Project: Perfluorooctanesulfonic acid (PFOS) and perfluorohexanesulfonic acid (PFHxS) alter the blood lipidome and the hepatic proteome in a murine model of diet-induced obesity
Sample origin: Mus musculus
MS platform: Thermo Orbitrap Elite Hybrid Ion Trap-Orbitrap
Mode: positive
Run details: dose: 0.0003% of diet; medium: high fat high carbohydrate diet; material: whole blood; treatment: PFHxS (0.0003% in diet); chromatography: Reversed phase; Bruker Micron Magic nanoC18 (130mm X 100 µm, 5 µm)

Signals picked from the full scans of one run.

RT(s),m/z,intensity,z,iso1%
2657,428.540,1.7e3,-,-
2657,355.358,1.6e3,-,-
2657,784.583,1.6e3,-,-
2661,354.807,4.7e3,-,-
2661,355.411,3.2e3,-,-
2661,355.393,2.9e3,-,-
2661,354.633,2.7e3,-,-
2661,354.670,2.5e3,-,-
2661,355.398,2.3e3,-,-
2661,354.657,2.2e3,-,-
2661,355.369,2.2e3,-,-
2661,354.749,2.1e3,-,-
2661,354.554,1.8e3,-,-
2661,355.580,1.8e3,-,-
2661,355.576,1.7e3,-,-
2661,429.763,1.5e3,-,-
2665,389.112,8.0e3,-,-
2665,354.193,4.8e3,-,-
2665,354.740,3.7e3,-,-
2665,355.404,2.8e3,-,-
2665,355.380,2.3e3,-,-
2665,428.650,2.1e3,-,-
2665,355.375,1.8e3,-,-
2669,375.077,7.5e3,-,-
2669,354.680,5.1e3,-,-
2669,354.607,4.4e3,-,-
2669,355.457,4.0e3,-,-
2669,354.623,3.6e3,-,-
2669,428.573,3.6e3,-,-
2669,429.601,3.6e3,-,-
2669,355.468,3.5e3,3,47
2669,428.477,3.4e3,-,-
2669,354.640,3.3e3,-,-
2669,355.511,3.2e3,-,-
2669,354.732,3.1e3,-,-
2669,355.339,3.1e3,-,-
2669,355.531,3.0e3,-,-
2669,355.423,3.0e3,-,-
2669,354.664,2.9e3,-,-
2669,355.541,2.7e3,-,-
2669,355.434,2.7e3,-,-
2669,355.556,2.7e3,-,-
2669,429.540,2.7e3,-,-
2669,428.495,2.7e3,-,-
2669,429.660,2.6e3,-,-
2669,355.586,2.5e3,-,-
2669,355.536,2.5e3,-,-
2669,429.699,2.3e3,-,-
2669,354.590,2.3e3,-,-
2669,354.713,2.3e3,-,-
2669,429.472,2.2e3,-,-
2669,428.449,2.0e3,-,-
2669,354.565,1.9e3,-,-
2673,354.613,3.3e3,-,-
2673,428.699,2.1e3,-,-
2673,355.570,1.9e3,-,-
2673,428.438,1.2e3,-,-
2676,429.734,2.3e3,-,-
2676,428.633,2.2e3,-,-
2676,429.507,2.0e3,-,-
2676,354.543,1.7e3,-,-
2681,427.923,3.5e3,-,-
2681,429.517,2.5e3,-,-
2681,429.581,2.0e3,-,-
2685,726.162,1.2e4,-,-
2685,449.096,5.7e3,-,-
2685,1095.256,4.5e3,-,-
2685,677.174,3.6e3,1,57
2685,1097.256,3.5e3,-,-
2685,478.997,3.4e3,-,-
2685,758.568,3.3e3,1,48
2685,786.599,3.3e3,1,53
2685,683.006,3.1e3,-,-
2685,428.469,3.1e3,-,-
2685,428.565,3.1e3,-,-
2685,429.715,2.7e3,-,-
2685,355.462,2.7e3,-,-
2685,535.005,2.7e3,-,-
2685,429.617,2.7e3,-,-
2685,428.534,2.6e3,-,-
2685,471.136,2.6e3,-,-
2685,507.065,2.5e3,-,-
2685,428.661,2.5e3,-,-
2685,567.050,2.4e3,-,-
2685,429.594,2.3e3,-,-
2685,619.134,2.3e3,-,-
2685,851.250,2.3e3,-,-
2685,428.558,2.3e3,-,-
2685,428.389,2.2e3,-,-
2685,802.161,2.1e3,-,-
2685,429.792,2.0e3,-,-
2685,428.484,2.0e3,-,-
2685,714.109,1.9e3,-,-
2685,355.452,1.8e3,-,-
2685,494.049,1.8e3,-,-
2685,786.129,1.7e3,-,-
2685,861.126,1.6e3,-,-
2685,935.219,1.5e3,-,-
2685,1300.319,1.5e3,-,-
2685,538.144,1.3e3,-,-
2689,523.114,1.2e4,-,-
2689,475.039,1.0e4,1,34
2689,727.160,9.7e3,1,39
2689,655.140,8.4e3,-,-
2689,461.951,7.2e3,-,-
2689,713.089,6.1e3,1,49
2689,469.117,5.8e3,1,32
2689,693.114,5.5e3,1,50
2689,832.238,4.7e3,1,55
2689,609.987,4.0e3,-,-
2689,429.649,3.8e3,-,-
2689,801.179,3.8e3,-,-
2689,566.052,3.7e3,-,-
2689,1148.323,3.3e3,-,-
2689,508.083,3.3e3,-,-
2689,639.627,3.2e3,1,58
2689,531.101,3.1e3,-,-
2689,753.172,3.1e3,-,-
2689,693.153,3.0e3,-,-
2689,1023.214,2.8e3,1,61
2689,806.567,2.8e3,-,-
2689,429.755,2.7e3,-,-
2689,772.077,2.7e3,-,-
2689,492.034,2.5e3,-,-
2689,487.075,2.5e3,-,-
2689,788.109,2.4e3,2,96
2689,517.122,2.4e3,-,-
2689,1022.237,2.4e3,-,-
2689,429.589,2.4e3,-,-
2689,1222.342,2.3e3,-,-
2689,1409.362,2.2e3,-,-
2689,641.087,2.2e3,-,-
2689,429.465,2.1e3,-,-
2689,981.277,2.0e3,1,63
2689,980.276,2.0e3,-,-
2689,803.159,1.9e3,-,-
2689,581.084,1.9e3,-,-
2689,493.013,1.8e3,-,-
2689,370.355,1.8e3,-,-
2689,429.499,1.7e3,-,-
2689,458.084,1.6e3,-,-
2689,1072.306,1.6e3,-,-
2689,757.025,1.5e3,-,-
2689,411.097,1.5e3,-,-
2689,685.004,1.5e3,-,-
2689,386.969,1.4e3,-,-
2689,760.199,1.3e3,-,-
2693,543.134,3.7e3,1,50
2693,605.119,1.2e3,-,-
2697,428.613,2.3e3,-,-
2700,429.668,2.6e3,-,-
2700,386.117,2.1e3,-,-
2704,362.341,5.2e3,1,36
2704,429.555,2.2e3,-,-
2716,779.211,1.8e3,-,-
2716,354.348,1.7e3,-,-
2720,428.540,2.5e3,-,-
2720,567.268,2.3e3,-,-
2720,513.143,2.2e3,-,-
2720,428.596,1.9e3,-,-
2720,428.442,1.7e3,-,-
2720,355.384,1.6e3,-,-
2724,365.320,7.9e3,1,32
2724,576.159,5.0e3,1,50
2724,562.143,4.5e3,-,-
2724,587.161,2.5e3,-,-
2724,361.031,2.1e3,-,-
2724,429.653,2.1e3,-,-
2724,355.480,2.1e3,-,-
2724,355.510,1.8e3,-,-
2724,875.178,1.2e3,-,-
2728,1025.215,1.8e3,-,-
2733,429.529,2.4e3,-,-
2733,355.562,2.1e3,-,-
2733,355.416,2.0e3,-,-
2733,428.697,1.8e3,-,-
2733,354.658,1.7e3,-,-
2733,354.700,1.7e3,-,-
2733,428.449,1.6e3,-,-
2733,1023.236,1.6e3,-,-
2733,492.035,1.4e3,-,-
2733,428.418,1.2e3,-,-
2737,463.130,8.3e3,1,40
2737,429.704,2.9e3,-,-
2737,355.498,2.7e3,-,-
2737,429.433,2.5e3,-,-
2737,355.461,2.1e3,-,-
2737,429.740,2.0e3,-,-
2737,428.456,2.0e3,-,-
2737,459.136,1.9e3,-,-
2737,1170.275,1.9e3,-,-
2737,1001.789,1.7e3,-,-
2737,713.160,1.7e3,-,-
2737,354.622,1.6e3,-,-
2741,429.628,2.7e3,-,-
2741,429.728,2.4e3,-,-
2741,355.358,2.1e3,-,-
2741,354.600,1.9e3,-,-
2741,355.364,1.8e3,-,-
2741,354.588,1.1e3,-,-
2749,483.133,9.1e3,1,38
2749,411.133,6.7e3,-,-
2749,524.117,4.5e3,-,-
2749,685.185,4.0e3,-,-
2749,636.161,3.3e3,1,51
2749,429.661,2.7e3,-,-
2749,411.097,2.3e3,-,-
2749,428.717,2.3e3,-,-
2749,1220.343,2.2e3,-,-
2749,428.624,2.1e3,-,-
2749,428.589,2.0e3,-,-
2749,1149.323,1.9e3,-,-
2749,473.024,1.9e3,-,-
2749,428.656,1.7e3,-,-
2749,443.140,1.7e3,-,-
2749,355.433,1.6e3,-,-
2749,593.120,1.6e3,-,-
2749,1098.256,1.5e3,-,-
2749,428.437,1.3e3,-,-
2754,650.177,5.9e3,-,-
2754,429.622,4.1e3,-,-
2754,1000.785,3.6e3,-,-
2754,443.068,3.5e3,-,-
2754,428.551,2.7e3,-,-
2754,367.336,2.6e3,-,-
2754,429.674,2.6e3,-,-
2754,652.174,2.3e3,-,-
2754,684.007,1.9e3,-,-
2766,427.925,5.3e3,-,-
2770,735.492,2.8e3,-,-
2770,428.474,2.6e3,-,-
2770,851.250,1.9e3,-,-
2770,694.116,1.8e3,-,-
2770,411.362,1.6e3,-,-
2770,370.241,1.5e3,-,-
2774,557.150,8.1e3,-,-
2774,527.157,6.7e3,-,-
2774,429.664,3.8e3,-,-
2774,666.461,3.6e3,-,-
2774,428.665,3.3e3,-,-
2774,428.654,2.7e3,-,-
2774,429.637,2.5e3,-,-
2774,686.437,2.4e3,-,-
2774,860.183,2.1e3,-,-
2774,635.146,2.0e3,-,-
2774,428.571,1.9e3,-,-
2774,429.479,1.7e3,-,-
2774,428.396,1.7e3,-,-
2774,751.194,1.6e3,-,-
2774,724.141,1.5e3,-,-
2774,909.255,1.4e3,-,-
2781,429.461,2.8e3,-,-
2781,428.723,2.1e3,-,-
2785,355.420,3.4e3,-,-
2785,429.718,2.8e3,-,-
2785,428.626,2.6e3,-,-
2785,428.642,2.4e3,-,-
2785,457.119,2.2e3,-,-
2785,528.159,2.2e3,-,-
2785,558.152,1.7e3,-,-
2785,559.148,1.5e3,-,-
2787,428.507,2.8e3,-,-
2787,429.674,2.5e3,-,-
2787,428.733,2.3e3,-,-
2789,354.192,6.4e3,-,-
2789,429.683,2.7e3,-,-
2789,432.265,2.5e3,-,-
2789,355.629,2.1e3,-,-
2789,494.049,2.0e3,-,-
2789,493.013,1.7e3,-,-
2793,439.203,1.1e4,1,30
2793,480.205,8.1e3,1,34
2793,383.141,4.9e3,-,-
2793,640.089,4.8e3,-,-
2793,429.555,3.5e3,-,-
2793,428.597,3.2e3,-,-
2793,354.701,3.2e3,-,-
2793,428.714,3.0e3,-,-
2793,623.076,2.9e3,-,-
2793,354.761,2.8e3,-,-
2793,355.436,2.4e3,-,-
2793,1079.259,2.4e3,-,-
2793,1118.282,2.2e3,-,-
2793,428.660,2.0e3,-,-
2793,1299.317,1.8e3,-,-
2797,381.298,4.4e3,-,-
2797,354.687,3.9e3,-,-
2797,497.272,3.5e3,-,-
2797,429.509,3.4e3,-,-
2797,354.714,3.3e3,-,-
2797,429.581,3.3e3,-,-
2797,355.387,3.1e3,-,-
2797,485.151,3.0e3,-,-
2797,355.485,3.0e3,-,-
2797,429.497,3.0e3,-,-
2797,355.502,2.8e3,-,-
2797,354.599,2.7e3,-,-
2797,404.943,2.5e3,-,-
2797,354.578,2.5e3,-,-
2797,951.196,2.4e3,-,-
2797,421.993,2.4e3,-,-
2797,428.436,2.3e3,-,-
2797,428.462,2.2e3,-,-
2797,354.748,2.0e3,-,-
2797,788.109,1.8e3,-,-
2797,1408.364,1.6e3,-,-
2797,1023.238,1.5e3,-,-
2801,355.526,3.4e3,-,-
2801,354.637,3.2e3,-,-
2801,429.695,2.8e3,-,-
2801,354.773,2.4e3,-,-
2805,402.988,4.4e3,-,-
2805,355.334,4.3e3,1,38
2805,435.086,4.1e3,-,-
2805,405.961,2.7e3,-,-
2805,746.191,2.0e3,-,-
2805,786.130,1.9e3,-,-
2805,355.806,1.7e3,-,-
2809,355.397,3.2e3,-,-
2809,355.545,3.0e3,-,-
2809,355.364,2.4e3,-,-
2809,354.593,2.1e3,-,-
2813,428.516,3.1e3,-,-
2813,429.755,2.6e3,-,-
2813,652.193,2.0e3,-,-
2817,360.066,5.3e3,-,-
2817,375.102,4.7e3,-,-
2817,355.505,4.7e3,-,-
2817,383.044,4.6e3,-,-
2817,355.470,4.2e3,-,-
2817,429.441,3.8e3,-,-
2817,429.713,3.4e3,-,-
2817,429.642,3.2e3,-,-
2817,354.653,3.2e3,-,-
2817,429.524,3.1e3,-,-
2817,473.024,2.8e3,-,-
2817,429.722,2.6e3,-,-
2817,428.534,2.5e3,-,-
2817,384.987,2.5e3,-,-
2817,428.471,2.4e3,-,-
2817,490.091,2.3e3,-,-
2817,355.637,2.2e3,-,-
2817,788.614,2.1e3,-,-
2817,430.442,2.0e3,-,-
2817,550.058,2.0e3,-,-
2817,507.065,1.9e3,-,-
2817,354.553,1.6e3,-,-
2821,685.185,1.1e4,1,50
2821,1151.279,1.0e4,1,96
2821,723.141,8.4e3,-,-
2821,906.258,8.3e3,-,-
2821,685.433,7.1e3,-,-
2821,1226.299,6.5e3,-,-
2821,724.141,6.3e3,-,-
2821,355.489,4.1e3,-,-
2821,428.739,3.9e3,-,-
2821,428.504,3.3e3,-,-
2821,354.674,3.0e3,-,-
2821,429.478,2.8e3,-,-
2821,428.610,2.2e3,-,-
2825,355.598,3.9e3,-,-
2825,355.449,3.9e3,-,-
2825,398.387,3.8e3,-,-
2825,429.593,3.6e3,-,-
2825,355.462,3.6e3,-,-
2825,355.345,3.5e3,-,-
2825,429.454,3.5e3,-,-
2825,428.584,3.4e3,-,-
2825,429.649,3.4e3,-,-
2825,428.499,3.4e3,-,-
2825,354.641,3.3e3,-,-
2825,428.630,3.1e3,-,-
2825,429.613,3.1e3,-,-
2825,354.724,3.1e3,-,-
2825,355.465,3.1e3,-,-
2825,355.511,2.7e3,-,-
2825,428.590,2.5e3,-,-
2825,355.407,2.5e3,-,-
2825,370.241,2.5e3,-,-
2825,430.734,2.2e3,-,-
2825,355.357,2.0e3,-,-
2825,430.556,1.7e3,-,-
2829,414.057,4.0e3,-,-
2829,384.042,3.7e3,-,-
2829,354.752,3.4e3,-,-
2829,429.657,3.2e3,1,46
2829,361.060,3.2e3,-,-
2829,354.736,3.1e3,-,-
2829,428.443,3.0e3,-,-
2829,354.584,3.0e3,-,-
2829,428.669,2.9e3,-,-
2829,428.618,2.5e3,-,-
2829,355.458,2.5e3,-,-
2829,355.561,2.3e3,-,-
2829,428.694,2.3e3,-,-
2829,376.094,2.3e3,-,-
2829,354.767,2.0e3,-,-
2829,430.523,1.9e3,-,-
2832,429.619,4.9e3,1,36
2832,429.566,4.6e3,-,-
